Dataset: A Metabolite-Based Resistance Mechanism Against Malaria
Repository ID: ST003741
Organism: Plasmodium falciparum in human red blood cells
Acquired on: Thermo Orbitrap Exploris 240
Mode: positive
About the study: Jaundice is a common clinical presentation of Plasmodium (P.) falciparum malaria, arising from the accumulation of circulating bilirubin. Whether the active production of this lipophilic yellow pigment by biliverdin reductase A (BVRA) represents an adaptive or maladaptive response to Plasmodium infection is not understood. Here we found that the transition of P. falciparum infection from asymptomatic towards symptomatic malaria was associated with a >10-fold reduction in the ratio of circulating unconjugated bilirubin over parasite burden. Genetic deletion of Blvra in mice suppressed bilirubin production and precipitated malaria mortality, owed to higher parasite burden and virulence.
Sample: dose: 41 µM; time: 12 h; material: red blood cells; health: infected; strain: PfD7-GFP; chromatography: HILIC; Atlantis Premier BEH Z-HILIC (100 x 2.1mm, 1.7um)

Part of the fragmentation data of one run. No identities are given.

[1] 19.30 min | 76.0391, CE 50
76.0393	100
76.1562	31

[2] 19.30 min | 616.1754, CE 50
158.1880	9
203.7618	8
330.8054	8
483.1274	21
497.1409	62
498.1491	91
536.6616	8
557.1625	85
616.1746	100

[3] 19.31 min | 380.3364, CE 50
61.7016	87
84.5071	100
91.0453	89
122.6847	99
154.6062	96
186.3196	88
253.4778	86

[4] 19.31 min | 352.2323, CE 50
53.3978	78
60.3038	100
126.7821	81
142.6229	90
182.1508	92

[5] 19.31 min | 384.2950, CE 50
59.0492	100
133.0005	95
153.1522	100
215.1989	89

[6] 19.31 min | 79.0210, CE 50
45.8109	22
46.6117	23
59.5715	22
67.2019	25
75.4821	22
79.0212	100

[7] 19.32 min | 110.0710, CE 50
59.6497	24
110.0716	100

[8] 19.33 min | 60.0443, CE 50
42.0337	1
43.0178	30
60.0443	100

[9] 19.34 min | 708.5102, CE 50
179.2066	9
251.0487	15
327.0776	95
383.1396	69
439.2015	70
495.2657	100
551.3276	81
607.3868	43
694.2562	9

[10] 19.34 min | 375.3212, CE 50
52.7977	100
66.0105	89
69.9348	70
141.0875	89
173.6443	95

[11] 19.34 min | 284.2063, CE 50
51.0187	92
54.2926	83
128.6867	100

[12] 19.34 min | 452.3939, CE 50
53.8611	83
57.5777	82
81.1561	81
87.0254	78
141.0439	87
145.5526	86
228.5557	93
258.6010	80
316.2419	100

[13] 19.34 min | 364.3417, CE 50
53.0153	63
84.8458	85
94.7407	75
129.0049	83
143.3185	76
251.2592	100

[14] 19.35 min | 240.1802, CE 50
57.4367	100
67.1247	92
109.1407	90
169.2647	94

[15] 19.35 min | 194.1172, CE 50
80.0976	22
89.9316	23
128.9281	25
135.0445	100
152.8448	24
194.1180	75

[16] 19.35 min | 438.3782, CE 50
77.4636	82
83.3046	86
89.0597	100
94.7349	88
136.4369	81
152.1999	85

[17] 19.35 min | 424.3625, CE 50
52.9945	84
91.0918	95
336.2868	87
373.4621	100

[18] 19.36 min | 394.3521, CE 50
53.1090	82
93.4539	91
115.9577	78
124.0060	91
322.3020	100

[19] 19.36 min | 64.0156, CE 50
44.8846	83
45.8417	87
55.2746	72
57.3318	100

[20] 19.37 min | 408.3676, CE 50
86.7536	98
90.1612	88
142.7123	100
193.3183	89
215.5829	82
389.5026	87

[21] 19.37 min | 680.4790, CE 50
382.0735	95
493.1578	100
633.2295	83
652.8709	93

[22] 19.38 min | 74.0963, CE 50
46.0651	11
74.0964	100

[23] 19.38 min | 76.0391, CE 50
51.2169	25
76.0393	100

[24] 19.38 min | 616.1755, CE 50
191.9604	5
482.1175	7
483.1293	13
496.1397	5
497.1413	41
498.1496	46
557.1631	49
616.1744	100

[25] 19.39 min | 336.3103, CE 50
193.8537	100
255.2642	90
267.7361	98

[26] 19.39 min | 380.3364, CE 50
53.0631	90
68.9774	91
123.1458	93
187.0294	92
203.9661	97
364.3143	100

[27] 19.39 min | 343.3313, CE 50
51.0266	85
68.0638	73
94.9085	100
130.1425	78
209.1870	99

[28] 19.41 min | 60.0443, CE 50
42.0338	1
43.0178	31
60.0443	100

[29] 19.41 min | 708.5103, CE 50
164.9765	10
226.2439	9
234.8116	8
251.0469	14
327.0763	74
383.1414	80
387.7004	10
439.2030	61
495.2650	100
551.3287	81
607.3879	21

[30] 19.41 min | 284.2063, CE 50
70.1402	85
88.4739	100
90.1686	80
96.3605	88
98.0326	83
127.0017	77
182.4696	82

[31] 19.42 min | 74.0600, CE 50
46.0651	100
74.0601	5

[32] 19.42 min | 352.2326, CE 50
57.3420	94
67.3515	93
79.0249	100
149.7380	96
159.9999	100

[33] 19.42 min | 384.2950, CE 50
59.0493	100
85.6683	48
120.8189	52
146.2931	53
156.3494	53
180.6846	52
245.1889	47

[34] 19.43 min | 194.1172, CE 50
58.0653	48
87.0680	36
135.0441	100
194.1174	63

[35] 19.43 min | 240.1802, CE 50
92.6396	89
149.1288	100

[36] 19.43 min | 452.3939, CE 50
89.0594	100
94.7459	66
198.0323	76
271.3655	87

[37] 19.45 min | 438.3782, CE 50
52.7007	82
89.0601	89
94.7439	100

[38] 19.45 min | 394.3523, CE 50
61.9361	91
134.0973	98
207.1681	100
394.3470	93

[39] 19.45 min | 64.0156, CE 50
42.2320	96
48.2278	100

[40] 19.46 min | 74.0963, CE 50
46.0651	11
74.0964	100

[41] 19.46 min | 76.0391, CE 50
45.2544	29
52.5482	26
62.4056	26
76.0394	100

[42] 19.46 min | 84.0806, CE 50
42.0339	100
84.0811	23

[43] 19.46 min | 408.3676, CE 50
52.3156	100
54.9941	93
88.6817	90
97.8973	92
152.7290	93

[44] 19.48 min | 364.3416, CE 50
57.1430	84
211.1580	100

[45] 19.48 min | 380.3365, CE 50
84.8913	77
116.0602	100
182.0852	97
312.0801	91
373.3251	81

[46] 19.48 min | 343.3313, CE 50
69.9383	100
111.0583	90

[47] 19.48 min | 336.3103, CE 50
52.2849	94
53.1606	86
84.4566	89
126.8108	100

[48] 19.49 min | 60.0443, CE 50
42.0338	1
43.0178	36
60.0443	100

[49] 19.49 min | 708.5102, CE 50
76.9066	10
113.0550	11
155.1697	12
162.0874	9
251.0471	18
327.0782	96
383.1407	65
411.9877	9
439.2037	52
495.2640	97
551.3282	100
607.3867	45

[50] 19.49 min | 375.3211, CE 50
57.3368	85
71.0681	82
77.9785	100
99.7043	88
108.9181	92
160.4160	87

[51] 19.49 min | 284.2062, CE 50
89.9209	100
179.1223	86
184.8165	89
253.1199	85
264.9293	91

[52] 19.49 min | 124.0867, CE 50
124.0396	100
124.0584	43
124.0758	41
124.0873	25

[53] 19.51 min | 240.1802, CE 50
63.6531	99
84.4607	100
92.6943	89
94.3275	92
145.9047	93

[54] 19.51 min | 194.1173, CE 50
47.7687	22
51.3192	21
57.9109	24
77.6521	25
114.5726	26
133.3754	21
135.0442	100
194.1176	56

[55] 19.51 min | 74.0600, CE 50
46.0651	100
74.0600	8

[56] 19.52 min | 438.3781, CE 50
62.0429	70
89.0592	100
153.1331	61
259.1768	76

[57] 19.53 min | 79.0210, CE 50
43.0442	23
43.2286	28
45.6774	21
50.1250	29
52.0988	22
54.0499	24
54.8551	32
79.0214	100

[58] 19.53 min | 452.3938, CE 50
51.8928	88
79.8467	89
92.2167	100
112.0777	91
123.6345	80
127.8552	97
146.5780	77
148.5158	82
259.2364	88

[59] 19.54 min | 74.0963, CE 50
46.0651	10
74.0964	100

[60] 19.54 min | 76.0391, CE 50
41.9379	36
56.2174	31
60.0938	29
61.5414	32
76.0393	100

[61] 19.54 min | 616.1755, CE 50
111.8595	5
483.1267	13
497.1432	45
498.1486	76
557.1622	75
616.1755	100

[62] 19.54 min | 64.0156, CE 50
43.9564	100
49.5224	75
53.4836	85

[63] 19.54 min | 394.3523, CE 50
95.1123	100
96.9421	99
107.8806	96
167.9457	87

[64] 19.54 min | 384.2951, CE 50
59.0492	100
90.9598	75
147.8238	69
188.1993	96
340.7834	80
372.1164	69

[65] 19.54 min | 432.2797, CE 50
65.4405	72
65.9448	75
106.7916	95
128.3442	100
216.0199	77

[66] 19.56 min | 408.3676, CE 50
52.5065	90
76.8623	74
83.5491	87
101.6159	85
180.2564	100
193.6702	90
296.4916	87

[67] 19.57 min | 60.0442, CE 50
42.0338	1
43.0178	31
60.0443	100

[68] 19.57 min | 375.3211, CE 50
53.3822	78
125.2674	95
228.4275	100
304.8318	79
356.8781	84

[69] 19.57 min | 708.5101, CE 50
193.2215	11
251.0467	13
327.0783	74
383.1428	47
439.2050	55
495.2660	98
551.3257	100
607.3912	44

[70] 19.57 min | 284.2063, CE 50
53.7561	85
94.8866	100
102.5154	85
150.5935	92
268.0103	80

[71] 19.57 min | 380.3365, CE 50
66.4362	91
75.1853	83
80.6434	94
92.7386	93
105.7810	85
144.1987	89
150.5843	81
212.6763	100

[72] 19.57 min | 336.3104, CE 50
60.5205	94
147.9552	83
212.5969	100

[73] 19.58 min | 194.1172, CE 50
58.0652	34
71.1090	22
93.3455	22
117.7084	24
135.0443	100
194.1175	67

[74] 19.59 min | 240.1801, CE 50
104.8722	100
113.9794	82
158.8118	89
225.1230	97

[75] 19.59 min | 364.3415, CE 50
53.1625	85
63.1587	89
122.8951	76
259.9153	100

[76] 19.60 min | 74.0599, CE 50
46.0651	100
74.0600	8

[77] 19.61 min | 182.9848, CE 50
43.0387	98
80.0994	88
97.9692	95
145.0032	100

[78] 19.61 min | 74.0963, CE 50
46.0651	11
74.0964	100

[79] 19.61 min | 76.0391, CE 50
47.8947	34
68.4318	29
76.0395	100

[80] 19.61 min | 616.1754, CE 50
157.0317	8
164.0673	8
451.2191	8
483.1318	17
497.1441	60
498.1483	95
557.1620	87
616.1744	100

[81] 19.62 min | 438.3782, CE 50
64.6772	57
80.1929	68
89.0599	100
110.6941	60
243.4894	58
320.1228	58
336.6340	63
353.2016	64

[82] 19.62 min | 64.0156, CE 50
40.2827	100
40.7826	99

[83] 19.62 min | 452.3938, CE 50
89.0598	100
112.1927	71
292.9464	88
431.1596	73

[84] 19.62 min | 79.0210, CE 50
41.6528	19
41.8263	20
79.0211	100

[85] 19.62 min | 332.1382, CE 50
58.0651	38
91.0541	100
240.2686	21

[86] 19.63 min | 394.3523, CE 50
75.5634	96
75.9721	81
115.7391	91
177.2418	85
242.7477	100

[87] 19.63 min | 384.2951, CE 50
53.3088	100
55.9557	86
67.9554	85

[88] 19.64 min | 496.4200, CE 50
62.9987	78
89.0602	100
106.9882	86

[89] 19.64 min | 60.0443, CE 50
42.0338	1
43.0178	38
60.0443	100

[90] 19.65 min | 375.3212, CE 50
61.9572	88
155.0777	92
205.9478	96
300.8098	100

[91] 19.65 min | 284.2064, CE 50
121.0357	100
153.0528	99
174.2193	92
199.9862	87
238.1920	99
